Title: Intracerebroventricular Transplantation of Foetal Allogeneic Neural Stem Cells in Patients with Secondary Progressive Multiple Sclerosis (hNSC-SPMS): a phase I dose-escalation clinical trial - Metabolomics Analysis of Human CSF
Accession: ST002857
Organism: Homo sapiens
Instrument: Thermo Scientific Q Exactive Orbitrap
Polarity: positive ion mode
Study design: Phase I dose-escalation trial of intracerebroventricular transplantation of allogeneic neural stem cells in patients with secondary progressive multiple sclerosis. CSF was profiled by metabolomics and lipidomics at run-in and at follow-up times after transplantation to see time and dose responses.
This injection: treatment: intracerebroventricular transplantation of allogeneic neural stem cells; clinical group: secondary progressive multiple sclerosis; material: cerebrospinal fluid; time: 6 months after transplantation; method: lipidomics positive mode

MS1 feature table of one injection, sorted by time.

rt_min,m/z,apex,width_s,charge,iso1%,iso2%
0.97,505.198,2.9e4,12,-,-,-
0.97,363.156,2.7e4,16,-,-,-
0.97,427.068,2.0e4,8,-,-,-
0.97,263.985,1.8e4,8,-,-,-
0.99,301.141,1.7e5,8,-,-,-
0.99,318.240,7.3e4,16,-,-,-
0.99,209.081,4.4e4,14,-,-,-
0.99,397.141,3.3e4,13,-,-,-
0.99,354.311,3.2e4,7,-,-,-
0.99,383.047,3.1e4,18,-,-,-
0.99,439.187,2.4e4,7,-,-,-
0.99,237.185,2.1e4,7,-,-,-
0.99,364.016,2.0e4,9,-,-,-
1.02,412.094,2.7e4,10,-,-,-
1.02,202.144,2.3e4,9,-,-,-
1.02,364.979,1.9e4,13,-,-,-
1.04,413.073,2.8e5,13,1,26,-
1.04,429.047,1.0e5,12,1,27,-
1.04,349.000,6.9e4,29,-,-,-
1.06,160.045,3.2e4,35,-,-,-
1.06,141.983,2.3e4,13,-,-,-
1.06,228.232,2.2e4,16,-,-,-
1.08,297.203,1.2e5,5,-,-,-
1.08,503.065,1.0e5,8,-,-,-
1.08,331.188,8.8e4,6,-,-,-
1.08,241.216,4.7e4,40,-,-,-
1.08,257.211,4.5e4,5,-,-,-
1.08,431.086,4.0e4,9,-,-,-
1.08,209.128,4.0e4,42,-,-,-
1.08,487.280,3.9e4,12,-,-,-
1.08,290.269,2.9e4,22,-,-,-
1.08,139.018,2.7e4,14,-,-,-
1.08,391.012,2.5e4,21,-,-,-
1.08,305.109,2.4e4,10,-,-,-
1.08,175.985,2.0e4,10,-,-,-
1.10,487.092,1.8e5,8,1,40,25
1.10,158.012,7.7e4,60,-,-,-
1.10,221.117,6.6e4,11,-,-,-
1.10,385.119,6.6e4,9,-,-,-
1.10,465.110,6.5e4,5,-,-,-
1.10,448.099,4.6e4,6,-,-,-
1.10,322.990,4.1e4,42,-,-,-
1.10,407.101,3.9e4,5,-,-,-
1.10,582.206,3.5e4,35,-,-,-
1.10,327.095,3.3e4,19,-,-,-
1.10,346.126,2.9e4,17,-,-,-
1.10,203.088,2.8e4,19,-,-,-
1.10,241.049,2.5e4,21,-,-,-
1.10,265.216,2.1e4,16,-,-,-
1.10,146.154,2.1e4,12,-,-,-
1.10,167.154,2.0e4,16,-,-,-
1.13,366.300,3.7e4,18,-,-,-
1.13,328.090,2.7e4,19,-,-,-
1.13,467.262,2.6e4,9,-,-,-
1.13,485.273,2.6e4,16,-,-,-
1.13,200.164,1.9e4,6,-,-,-
1.15,327.253,8.1e4,29,-,-,-
1.15,181.014,2.9e4,22,-,-,-
1.17,186.079,2.6e5,88,-,-,-
1.17,359.056,2.2e5,11,-,-,-
1.17,419.065,1.1e5,6,-,-,-
1.17,137.719,9.8e4,5,-,-,-
1.17,360.150,9.4e4,5,-,-,-
1.17,375.030,6.6e4,6,-,-,-
1.17,260.080,3.4e4,32,-,-,-
1.19,230.000,2.7e5,7,-,-,-
1.19,176.985,9.5e4,5,-,-,-
1.19,291.195,6.1e4,10,-,-,-
1.19,577.103,4.6e4,33,-,-,-
1.19,437.273,4.3e4,36,-,-,-
1.21,287.097,3.4e5,7,-,-,-
1.21,168.055,3.3e5,6,-,-,-
1.21,179.877,3.2e5,6,-,-,-
1.21,268.978,3.0e5,6,-,-,-
1.21,192.091,2.8e5,4,-,-,-
1.21,266.998,2.8e5,6,-,-,-
1.21,415.087,2.7e5,5,-,-,-
1.21,288.078,2.7e5,9,-,-,-
1.21,230.981,2.7e5,7,-,-,-
1.21,267.034,2.6e5,6,-,-,-
1.21,208.031,2.4e5,6,-,-,-
1.21,284.029,2.4e5,6,-,-,-
1.21,230.998,2.4e5,7,-,-,-
1.21,303.055,2.3e5,5,-,-,-
1.21,152.024,2.2e5,4,-,-,-
1.21,253.016,2.2e5,6,-,-,-
1.21,185.082,2.1e5,95,-,-,-
1.21,270.068,2.0e5,7,-,-,-
1.21,192.979,2.0e5,7,-,-,-
1.21,140.002,1.8e5,95,-,-,-
1.21,153.003,1.8e5,5,-,-,-
1.21,308.025,1.7e5,6,-,-,-
1.21,289.076,1.7e5,9,-,-,-
1.21,133.013,1.6e5,7,-,-,-
1.21,254.014,1.6e5,7,-,-,-
1.21,255.108,1.6e5,10,-,-,-
1.21,170.034,1.6e5,5,-,-,-
1.21,433.062,1.6e5,4,-,-,-
1.21,290.058,1.5e5,9,-,-,-
1.21,177.126,1.5e5,6,-,-,-
1.21,271.065,1.4e5,9,-,-,-
1.21,253.996,1.4e5,7,-,-,-
1.21,153.021,1.4e5,4,-,-,-
1.21,345.067,1.3e5,6,-,-,-
1.21,134.640,1.3e5,6,-,-,-
1.21,449.050,1.2e5,5,-,-,-
1.21,333.085,1.1e5,9,-,-,-
1.21,208.039,1.1e5,6,-,-,-
1.21,273.045,1.1e5,7,-,-,-
1.21,396.069,9.7e4,4,-,-,-
1.21,272.048,9.2e4,6,-,-,-
1.21,194.047,9.1e4,5,-,-,-
1.21,344.088,8.7e4,6,-,-,-
1.21,438.614,8.7e4,7,-,-,-
1.21,327.147,7.7e4,7,-,-,-
1.21,291.056,7.5e4,9,-,-,-
1.21,291.038,7.1e4,7,-,-,-
1.21,671.217,7.0e4,31,-,-,-
1.21,247.012,7.0e4,7,-,-,-
1.21,268.066,6.6e4,6,-,-,-
1.21,218.070,6.0e4,56,-,-,-
1.21,310.096,5.0e4,5,-,-,-
1.21,596.223,4.9e4,16,-,-,-
1.21,200.023,4.8e4,48,-,-,-
1.21,197.128,4.7e4,60,-,-,-
1.21,186.149,4.2e4,61,-,-,-
1.23,435.055,3.3e5,6,-,-,-
1.23,373.081,2.8e5,7,-,-,-
1.23,473.081,1.5e5,5,-,-,-
1.23,361.007,1.4e5,5,-,-,-
1.23,268.088,1.4e5,9,-,-,-
1.23,455.253,1.4e5,6,-,-,-
1.23,533.138,1.3e5,4,-,-,-
1.23,308.116,1.1e5,9,-,-,-
1.23,237.079,9.0e4,7,-,-,-
1.23,147.066,8.3e4,7,-,-,-
1.23,670.218,7.4e4,50,-,-,-
1.23,298.274,7.0e4,7,-,-,-
1.23,288.253,6.7e4,11,-,-,-
1.23,596.202,6.5e4,63,-,-,-
1.23,479.319,6.2e4,29,-,-,-
1.23,313.143,6.0e4,31,-,-,-
1.23,447.164,5.8e4,10,-,-,-
1.23,184.045,5.8e4,62,-,-,-
1.23,397.201,5.6e4,10,-,-,-
1.23,642.209,5.3e4,27,-,-,-
1.23,342.071,5.2e4,50,-,-,-
1.23,421.063,4.7e4,7,-,-,-
1.23,597.200,4.4e4,53,-,-,-
1.25,411.250,1.8e5,9,-,-,-
1.25,390.321,1.3e5,9,-,-,-
1.25,431.347,1.1e5,13,-,-,-
1.25,382.044,1.1e5,5,-,-,-
1.25,320.256,8.0e4,9,-,-,-
1.25,374.298,7.4e4,9,-,-,-
1.25,185.086,7.4e4,80,-,-,-
1.25,303.077,4.2e4,41,-,-,-
1.25,297.242,4.1e4,57,-,-,-
1.25,263.237,3.8e4,21,-,-,-
1.27,397.292,1.4e5,7,-,-,-
1.27,251.164,9.0e4,37,-,-,-
1.27,377.196,4.7e4,15,-,-,-
1.27,299.258,4.7e4,24,-,-,-
1.27,251.200,4.4e4,61,-,-,-
1.29,173.128,7.4e4,67,-,-,-
1.29,269.247,6.4e4,27,-,-,-
1.29,230.248,4.4e4,27,-,-,-
1.29,199.039,4.1e4,14,-,-,-
1.31,241.086,2.4e5,61,-,-,-
1.31,244.103,1.1e5,81,-,-,-
1.31,349.000,6.1e4,14,-,-,-
1.31,335.125,6.1e4,15,-,-,-
1.31,241.216,4.9e4,15,-,-,-
1.31,153.102,4.4e4,14,-,-,-
1.31,260.080,4.1e4,14,-,-,-
1.31,185.128,3.7e4,15,-,-,-
1.31,199.075,3.6e4,14,-,-,-
1.31,273.167,2.9e4,13,-,-,-
1.33,326.093,9.9e4,63,1,31,-
1.33,140.986,7.0e4,77,-,-,-
1.33,389.015,6.4e4,15,-,-,-
1.33,411.009,6.0e4,10,-,-,-
1.33,419.262,5.3e4,37,-,-,-
1.33,558.171,4.9e4,62,-,-,-
1.33,249.185,4.8e4,9,-,-,-
1.33,243.119,4.7e4,53,-,-,-
1.33,325.023,4.5e4,53,-,-,-
1.33,330.009,3.9e4,10,-,-,-
1.33,286.996,3.6e4,10,-,-,-
1.33,210.120,3.4e4,11,-,-,-
1.35,556.441,7.8e4,8,-,-,-
1.35,390.297,4.7e4,34,-,-,-
1.35,561.129,3.2e4,8,-,-,-
1.38,296.258,1.4e5,15,-,-,-
1.38,486.094,1.1e5,9,-,-,-
1.38,350.305,8.5e4,14,-,-,-
1.38,512.415,6.8e4,8,-,-,-
1.38,200.201,6.8e4,11,-,-,-
1.38,367.070,6.7e4,51,-,-,-
1.38,279.232,5.6e4,37,-,-,-
